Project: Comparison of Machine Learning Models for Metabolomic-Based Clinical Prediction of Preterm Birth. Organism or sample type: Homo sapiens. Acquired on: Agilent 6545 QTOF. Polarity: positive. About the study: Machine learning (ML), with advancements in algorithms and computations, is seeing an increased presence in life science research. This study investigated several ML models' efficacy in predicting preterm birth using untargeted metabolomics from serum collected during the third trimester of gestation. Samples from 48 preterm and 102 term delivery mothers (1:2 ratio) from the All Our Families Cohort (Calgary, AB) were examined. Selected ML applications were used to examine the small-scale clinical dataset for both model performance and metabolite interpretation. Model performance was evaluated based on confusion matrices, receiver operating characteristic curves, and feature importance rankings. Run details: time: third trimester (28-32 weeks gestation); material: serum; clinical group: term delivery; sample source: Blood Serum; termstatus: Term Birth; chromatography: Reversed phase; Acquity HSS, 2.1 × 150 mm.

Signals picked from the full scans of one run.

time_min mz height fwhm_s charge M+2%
7.18 284.960 7.0e2 3 - -
7.18 238.104 6.8e2 3 - -
7.18 125.096 1.9e3 4 - -
7.18 329.103 1.7e3 4 - -
7.18 376.126 1.3e3 5 - -
7.18 381.187 1.2e3 5 - -
7.18 185.569 1.1e3 4 2 -
7.18 178.585 7.2e2 4 - -
7.18 286.957 6.5e2 4 - -
7.18 381.118 6.3e2 5 - -
7.18 279.119 6.2e2 8 - -
7.18 422.266 5.7e2 10 - -
7.19 609.290 1.5e3 3 - -
7.19 602.273 1.4e3 3 - -
7.19 158.153 1.2e3 4 - -
7.19 889.484 1.2e3 2 1 -
7.19 292.211 1.1e3 4 - -
7.19 369.121 9.8e2 4 - -
7.19 354.157 6.4e2 4 - -
7.19 359.136 3.7e3 4 1 -
7.19 382.143 3.2e3 4 1 -
7.19 239.163 2.9e3 3 1 -
7.19 171.102 2.5e3 4 1 -
7.19 455.270 2.5e3 9 2 -
7.19 320.182 2.4e3 3 1 -
7.19 328.095 1.8e3 4 - -
7.19 615.307 1.7e3 3 1 -
7.19 221.153 1.2e3 3 - -
7.19 603.279 1.1e3 3 - -
7.19 169.594 9.4e2 3 - -
7.19 295.157 7.8e2 4 - -
7.19 331.104 7.6e2 4 - -
7.19 107.085 7.0e2 3 - -
7.19 203.093 6.4e2 4 - -
7.19 678.302 6.3e2 3 - -
7.20 398.108 8.1e2 6 - -
7.20 404.125 7.6e2 6 - -
7.20 209.048 6.4e2 4 - -
7.21 301.198 2.3e3 9 1 -
7.21 393.187 1.2e3 4 - -
7.21 648.333 3.3e3 4 1 -
7.22 535.286 7.4e2 5 1 -
7.22 499.296 1.8e3 10 1 -
7.22 373.218 1.0e3 6 - -
7.22 311.145 6.1e2 7 - -
7.23 332.652 1.2e3 3 2 -
7.23 477.785 1.0e3 10 - -
7.23 466.312 1.0e3 4 - -
7.23 488.299 1.0e3 5 - -
7.23 353.193 8.5e2 5 - -
7.23 421.181 6.7e2 4 - -
7.23 181.085 6.1e2 3 - -
7.23 521.310 1.4e3 9 2 -
7.24 223.096 6.9e2 4 - -
7.24 391.207 5.7e2 5 - -
7.24 499.799 9.3e2 10 - -
7.24 543.824 7.0e2 6 - -
7.25 217.120 1.6e3 4 - -
7.25 313.160 1.1e3 3 - -
7.26 339.176 3.9e3 4 1 -
7.26 309.166 3.2e3 4 1 -
7.26 531.282 1.2e3 3 1 -
7.26 195.137 7.3e2 5 - -
7.26 330.262 6.4e2 3 - -
7.26 131.001 3.7e3 5 - -
7.26 170.083 1.4e3 5 - -
7.26 150.072 1.2e3 5 - -
7.26 375.220 1.2e3 3 2 -
7.26 230.143 7.6e2 3 - -
7.27 241.140 4.2e3 4 1 -
7.27 127.112 3.0e3 4 - -
7.27 172.028 1.7e3 5 - -
7.27 188.000 1.4e3 4 - -
7.27 521.261 1.4e3 3 1 -
7.27 57.069 1.1e3 5 - -
7.27 538.251 7.8e2 3 - -
7.27 490.220 7.4e2 3 - -
7.27 175.080 6.9e2 5 - -
7.27 345.223 3.5e3 10 1 -
7.27 320.101 3.1e3 4 1 -
7.27 313.096 1.4e3 5 - -
7.27 327.140 1.1e3 5 - -
7.27 543.322 1.1e3 10 - -
7.27 109.101 8.2e2 5 - -
7.27 565.337 7.6e2 9 - -
7.28 255.116 8.9e2 4 - -
7.28 291.155 8.0e2 13 - -
7.28 246.118 6.4e2 2 - -
7.28 587.348 6.0e2 8 2 -
7.29 208.169 1.6e3 4 - -
7.30 499.249 1.5e3 4 1 -
7.30 484.273 6.3e2 8 - -
7.31 433.274 3.0e3 11 1 -
7.31 295.069 1.2e3 3 - -
7.31 418.234 7.8e2 9 - -
7.32 265.176 2.3e3 8 1 -
7.32 440.247 7.4e2 9 2 -
7.32 247.130 1.8e3 4 1 -
7.32 462.260 7.4e2 9 2 -
7.33 410.288 8.1e2 3 1 -
7.33 219.098 7.4e2 5 - -
7.34 477.292 2.1e3 20 - -
7.34 193.119 1.4e3 5 - -
7.35 90.507 2.6e3 9 - -
7.35 329.194 1.1e3 4 - -
7.36 499.229 1.2e3 2 1 -
7.37 239.127 3.0e3 4 - -
7.37 163.075 3.1e3 4 1 -
7.37 390.248 2.4e3 4 1 -
7.37 206.088 1.4e3 3 2 -
7.37 105.033 9.7e2 4 - -
7.37 249.109 9.3e2 10 - -
7.37 337.198 7.9e2 7 - -
7.38 355.210 2.3e3 4 1 -
7.38 271.049 1.5e3 3 - -
7.38 210.079 1.3e3 3 - -
7.38 159.554 1.2e3 4 - -
7.38 169.053 1.2e3 3 - -
7.38 355.143 1.1e3 2 - -
7.38 142.976 9.4e2 7 - -
7.38 323.079 9.3e2 4 - -
7.38 391.207 9.2e2 4 - -
7.38 463.190 7.3e2 3 - -
7.38 215.059 6.6e2 2 - -
7.38 411.177 5.7e2 4 - -
7.38 311.181 1.8e3 5 1 -
7.38 69.994 1.4e3 48 - -
7.38 216.097 1.2e3 3 - -
7.38 91.504 1.2e3 9 - -
7.38 243.054 1.1e3 3 - -
7.38 199.180 7.2e2 3 - -
7.38 565.352 6.8e2 12 - -
7.38 221.162 5.9e2 5 - -
7.39 296.255 8.3e2 5 - -
7.40 205.143 6.5e2 3 - -
7.40 233.113 1.3e3 5 - -
7.40 387.203 7.3e2 2 - -
7.40 402.169 7.0e2 2 - -
7.40 158.153 6.6e2 3 - -
7.41 332.182 3.5e3 3 1 -
7.41 563.244 1.1e3 5 - -
7.41 175.080 1.0e3 9 - -
7.41 129.057 7.5e2 8 - -
7.42 367.171 3.0e3 4 1 -
7.42 230.247 9.7e2 4 - -
7.42 315.163 9.3e2 4 2 -
7.42 605.354 6.2e2 3 - -
7.43 191.996 7.6e2 6 - -
7.43 589.248 6.6e2 4 - -
7.43 307.101 6.5e2 6 - -
7.43 397.183 6.4e2 5 - -
7.43 339.219 4.0e3 3 2 -
7.43 309.128 3.5e3 7 1 -
7.43 248.116 2.0e3 4 - -
7.43 57.069 1.9e3 8 - -
7.43 190.001 1.6e3 6 - -
7.43 183.069 1.3e3 4 - -
7.43 366.181 1.1e3 5 2 -
7.43 357.192 1.0e3 4 2 -
7.43 237.109 8.5e2 8 - -
7.43 374.166 7.5e2 5 2 -
7.44 275.116 4.3e3 3 1 -
7.44 371.097 3.0e3 5 1 -
7.44 240.129 2.5e3 5 2 -
7.44 355.194 1.9e3 3 - -
7.44 356.194 1.5e3 4 2 -
7.44 325.092 1.4e3 5 - -
7.44 319.082 1.4e3 5 - -
7.44 405.077 1.3e3 6 - -
7.44 257.106 1.2e3 6 - -
7.44 482.739 1.1e3 4 2 -
7.44 373.663 9.6e2 5 1 -
7.44 140.068 9.3e2 13 - -
7.44 488.225 8.9e2 4 - -
7.44 321.083 8.5e2 5 - -
7.44 456.074 6.1e2 4 - -
7.44 525.253 6.0e2 4 - -
7.44 231.142 5.9e2 4 - -
7.44 574.172 5.7e2 5 - -
7.44 461.268 4.3e3 3 - -
7.44 247.119 4.0e3 4 2 -
7.44 349.204 3.4e3 3 2 -
7.44 481.273 3.2e3 4 1 -
7.44 188.000 2.7e3 6 - -
7.44 107.966 2.5e3 5 - -
7.44 388.087 2.2e3 4 1 -
7.44 365.124 1.5e3 4 - -
7.44 512.202 1.3e3 4 1 -
7.44 350.218 9.7e2 3 2 -
7.44 511.232 9.6e2 4 - -
7.44 243.941 8.9e2 5 - -
7.44 145.122 7.7e2 4 - -
7.44 245.620 6.9e2 4 - -
7.44 367.125 6.6e2 4 - -
7.44 179.069 5.8e2 7 - -
7.45 230.143 2.8e3 4 2 -
7.45 349.156 1.5e3 6 - -
7.45 475.256 1.4e3 4 - -
7.45 369.188 1.1e3 7 - -
7.45 259.136 1.0e3 4 - -
7.45 606.238 7.3e2 5 - -
7.45 623.229 6.8e2 5 - -
7.45 276.156 2.3e3 4 - -
7.45 456.283 1.3e3 3 2 -
7.45 223.048 9.5e2 4 - -
7.45 355.695 6.7e2 3 - -
7.45 376.183 5.7e2 5 - -
7.46 364.116 7.5e2 6 - -
7.46 172.027 2.3e3 8 - -
7.46 313.096 8.9e2 8 - -
7.47 245.114 3.8e3 4 - -
7.47 170.083 2.4e3 8 - -
7.47 109.101 1.3e3 8 - -
7.47 353.190 6.6e2 13 - -
7.48 150.072 3.0e3 9 - -
7.48 318.075 1.5e3 8 - -
7.48 325.162 5.8e2 6 - -
7.48 290.268 1.6e3 4 - -
7.48 289.140 1.3e3 4 - -
7.48 292.189 1.1e3 4 - -
7.48 369.223 1.0e3 3 - -
7.48 211.169 6.5e2 4 - -
7.48 280.188 6.1e2 3 - -
7.48 299.181 6.0e2 5 - -
7.49 387.233 1.1e3 7 - -
7.49 281.135 9.4e2 5 - -
7.49 355.171 9.0e2 4 - -
7.49 385.182 7.1e2 6 - -
7.49 251.124 2.9e3 12 - -
7.49 343.207 1.1e3 7 - -
7.49 185.154 1.0e3 4 - -
7.49 392.728 9.8e2 4 2 -
7.49 409.182 9.6e2 6 - -
7.49 431.259 7.8e2 8 - -
7.49 112.990 7.5e2 9 - -
7.50 313.197 2.5e3 5 - -
7.50 359.202 1.2e3 6 - -
7.50 235.130 1.1e3 12 - -
7.50 310.200 9.2e2 4 - -
7.50 353.155 7.4e2 4 - -
7.50 150.090 6.1e2 4 - -
7.50 151.566 5.9e2 8 - -
7.50 255.156 5.7e2 5 - -
7.50 293.135 2.2e3 5 1 -
7.50 279.156 1.3e3 6 - -
7.51 293.171 1.5e3 9 1 -
7.51 315.176 1.1e3 5 - -
7.51 261.145 9.7e2 6 - -
7.51 259.133 9.2e2 4 - -
7.52 263.161 3.5e3 4 1 -
7.52 261.169 1.8e3 3 - -
7.53 243.158 3.1e3 3 1 -
7.53 311.146 1.2e3 7 - -
7.53 403.228 1.1e3 7 - -
7.53 163.112 7.7e2 4 - -
7.53 229.142 1.0e3 4 - -
7.53 295.187 8.3e2 5 - -
7.53 473.300 6.2e2 10 - -
7.54 277.140 1.4e3 7 - -
7.54 233.105 2.1e3 4 1 -
7.54 572.343 1.4e3 9 2 -
7.54 211.130 1.2e3 4 - -
7.54 616.369 6.5e2 10 - -
7.54 459.800 5.9e2 8 - -
7.55 506.304 2.3e3 9 2 -
7.55 321.163 1.3e3 3 2 -
7.56 440.265 3.0e3 9 2 -
7.56 528.318 2.1e3 9 - -
7.56 813.515 6.9e2 11 1 -
7.56 219.100 6.0e2 5 - -
7.56 550.331 1.6e3 10 2 -
7.56 462.780 1.4e3 10 - -
7.56 637.411 1.2e3 9 - -
7.56 769.489 9.7e2 10 1 -
7.56 402.247 9.6e2 4 - -
7.56 272.258 7.2e2 4 - -
7.56 429.274 6.4e2 10 - -
7.57 367.210 4.3e3 3 1 -
7.57 212.088 1.7e3 4 - -
7.57 681.437 1.4e3 10 1 -
7.57 492.179 6.7e2 4 - -
7.58 396.239 2.3e3 9 - -
7.58 484.793 1.3e3 9 2 -
7.58 232.601 1.1e3 4 - -
7.58 528.820 1.1e3 10 2 -
7.58 594.357 9.4e2 9 2 -
7.58 451.228 7.9e2 4 - -
7.58 418.252 2.5e3 11 2 -
7.58 725.463 1.2e3 9 1 -
7.58 374.226 1.2e3 9 - -
7.58 329.156 6.6e2 5 - -
7.59 259.093 4.3e3 4 1 -
7.59 462.279 2.8e3 10 - -
7.59 219.135 7.1e2 7 - -
7.59 451.287 7.0e2 9 - -
7.59 238.141 6.1e2 7 - -
7.59 484.291 3.0e3 9 - -
7.59 396.741 9.4e2 10 - -
7.59 410.288 6.2e2 3 - -
7.60 593.384 7.2e2 9 1 -
7.60 302.214 2.1e3 3 1 -
7.61 239.125 4.1e3 4 1 -
7.61 148.562 1.4e3 3 - -
7.61 199.132 1.3e3 3 - -
7.61 255.090 7.2e2 3 - -
7.61 239.161 7.0e2 5 - -
7.62 139.112 6.2e2 9 - -
7.63 185.154 6.5e2 5 - -
7.64 132.003 1.8e3 88 - -
7.65 421.181 2.2e3 3 1 -
7.65 122.964 5.9e2 28 - -
7.65 89.507 2.4e3 73 - -
7.65 335.182 8.7e2 4 - -
7.65 172.169 8.4e2 4 - -
7.66 288.289 9.1e2 4 - -
7.66 469.268 7.6e2 10 2 -
7.67 286.143 2.0e3 4 1 -
7.67 491.281 7.9e2 13 - -
7.68 244.263 2.5e3 4 1 -
7.68 447.255 9.1e2 17 - -
7.68 249.109 7.7e2 3 - -
7.69 277.140 1.7e3 6 1 -
7.69 101.950 1.5e3 129 - -
7.69 98.096 1.4e3 4 - -
7.69 307.150 1.5e3 4 - -
7.69 267.156 8.8e2 7 - -
7.69 147.030 8.0e2 122 - -
7.69 383.166 6.6e2 7 - -
7.70 315.215 2.4e3 7 1 -
7.70 425.242 8.1e2 10 - -
7.70 285.167 6.9e2 4 - -
7.70 229.199 6.8e2 9 - -
7.70 186.090 6.6e2 6 - -
7.70 513.294 5.7e2 9 - -
7.70 206.117 1.8e3 3 - -
7.70 198.185 7.0e2 3 - -
7.71 203.104 1.3e3 4 - -
7.71 289.141 1.1e3 5 - -
7.71 241.177 5.9e2 3 - -
7.71 343.294 5.7e2 4 - -
7.72 285.257 3.7e3 3 1 -
7.72 268.188 1.8e3 9 - -
7.72 263.124 7.3e2 9 - -
7.72 181.122 7.0e2 7 - -
7.72 288.645 6.5e2 3 - -
7.72 279.156 2.7e3 5 1 -
7.72 519.291 9.4e2 3 1 -
7.73 231.062 1.6e3 4 - -
7.73 163.038 6.5e2 3 - -
7.74 297.130 1.5e3 4 - -
7.74 253.140 1.3e3 5 - -
7.74 397.182 8.0e2 12 - -
7.74 423.197 8.4e2 6 - -
7.74 96.960 7.2e2 126 - -
7.75 289.200 3.2e3 4 1 -
7.75 208.134 2.1e3 3 - -
7.75 164.077 9.5e2 3 - -
7.75 271.189 3.4e3 3 1 -
7.75 184.591 1.6e3 4 2 -
7.75 237.145 1.5e3 7 - -
7.75 408.205 9.0e2 6 - -
7.76 304.283 2.9e3 3 1 -
7.76 333.164 1.0e3 7 - -
7.76 180.101 9.3e2 4 - -
7.77 61.007 9.2e2 54 - -
7.77 302.268 2.7e3 4 1 -
7.77 329.194 6.8e2 4 - -
7.78 68.993 1.5e3 55 - -
7.78 441.207 8.6e2 4 - -
7.79 255.167 2.0e3 4 - -
7.79 363.212 6.8e2 4 - -
7.80 289.104 9.5e2 4 - -
7.80 316.187 7.1e2 4 - -
7.81 84.960 1.6e3 121 - -
7.81 437.176 1.3e3 4 - -
7.82 172.169 1.5e3 5 - -
7.82 235.130 1.2e3 5 - -
7.82 242.284 8.8e2 3 - -
7.83 281.172 1.7e3 12 - -
7.83 313.162 6.2e2 5 - -
7.84 383.204 6.0e2 4 - -
7.85 244.263 3.4e3 4 1 -
7.85 359.181 6.8e2 7 - -
7.86 253.177 3.0e3 3 - -
7.86 180.136 2.1e3 4 - -
7.86 250.114 9.9e2 4 - -
7.86 351.214 9.3e2 4 - -
7.86 623.879 6.5e2 8 - -
7.86 251.124 2.6e3 5 - -
7.86 391.207 1.6e3 4 1 -
7.86 247.166 1.2e3 4 - -
7.86 393.187 9.0e2 4 - -
7.86 645.390 6.4e2 8 2 -
7.87 535.338 3.1e3 11 - -
7.87 461.272 8.6e2 5 1 -
7.87 423.197 8.1e2 8 - -
7.87 443.262 6.6e2 4 - -
7.87 411.197 2.2e3 3 1 -
7.87 601.364 1.2e3 10 - -
7.87 209.114 9.3e2 10 - -
